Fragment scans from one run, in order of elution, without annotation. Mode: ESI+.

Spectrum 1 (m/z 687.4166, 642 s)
(687.414, 1.000)
(685.438, 0.335)
(685.332, 0.054)
(123.042, 0.043)
(190.900, 0.040)
(685.584, 0.040)
(293.129, 0.040)
(279.155, 0.037)
(636.107, 0.037)
(353.154, 0.035)

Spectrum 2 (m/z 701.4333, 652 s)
(701.430, 1.000)
(365.104, 0.051)
(699.575, 0.048)
(149.058, 0.046)
(309.124, 0.037)
(699.513, 0.034)
(137.059, 0.031)
(223.090, 0.031)
(601.518, 0.031)
(323.148, 0.031)

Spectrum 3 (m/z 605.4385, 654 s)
(605.438, 1.000)
(195.098, 0.149)
(349.197, 0.143)
(603.441, 0.092)
(602.514, 0.076)
(411.345, 0.075)
(603.520, 0.064)
(377.230, 0.064)
(412.350, 0.049)
(495.402, 0.043)

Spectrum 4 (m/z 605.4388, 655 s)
(605.437, 1.000)
(602.524, 0.276)
(603.441, 0.153)
(195.096, 0.152)
(489.356, 0.152)
(411.347, 0.120)
(603.382, 0.107)
(603.499, 0.102)
(123.044, 0.100)
(349.197, 0.086)

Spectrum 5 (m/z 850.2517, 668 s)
(355.069, 1.000)
(371.099, 0.290)
(299.060, 0.270)
(356.068, 0.263)
(359.023, 0.215)
(429.089, 0.205)
(281.048, 0.198)
(223.060, 0.177)
(357.066, 0.168)
(285.009, 0.152)

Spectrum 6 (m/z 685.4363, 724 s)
(685.437, 1.000)

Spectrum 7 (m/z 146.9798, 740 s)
(64.933, 1.000)
(62.935, 0.738)
(121.966, 0.562)
(123.966, 0.400)
(131.964, 0.218)
(133.961, 0.203)
(105.956, 0.184)
(103.959, 0.132)
(107.073, 0.074)
(122.970, 0.049)

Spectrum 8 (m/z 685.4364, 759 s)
(685.436, 1.000)
(683.559, 0.069)
(683.645, 0.054)
(329.160, 0.052)
(683.358, 0.050)
(209.074, 0.042)
(682.396, 0.042)
(295.147, 0.042)
(237.106, 0.034)

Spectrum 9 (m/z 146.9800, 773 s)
(62.935, 1.000)
(64.933, 0.748)
(121.967, 0.637)
(123.965, 0.577)
(131.962, 0.297)
(103.957, 0.254)
(105.956, 0.205)
(133.959, 0.199)
(107.074, 0.071)
(122.971, 0.067)

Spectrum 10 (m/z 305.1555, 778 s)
(305.155, 1.000)
(303.145, 0.113)
(249.109, 0.092)

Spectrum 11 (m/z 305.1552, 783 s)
(305.155, 1.000)
(303.137, 0.155)
(249.108, 0.051)
(91.057, 0.025)
(167.992, 0.023)

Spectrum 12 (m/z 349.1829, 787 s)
(349.180, 1.000)
(347.167, 0.122)

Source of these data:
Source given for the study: food metagenome
Acquired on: maXis
Sample: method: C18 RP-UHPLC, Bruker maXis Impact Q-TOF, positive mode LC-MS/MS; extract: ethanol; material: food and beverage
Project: Global Foodomics dataset 3500
MassIVE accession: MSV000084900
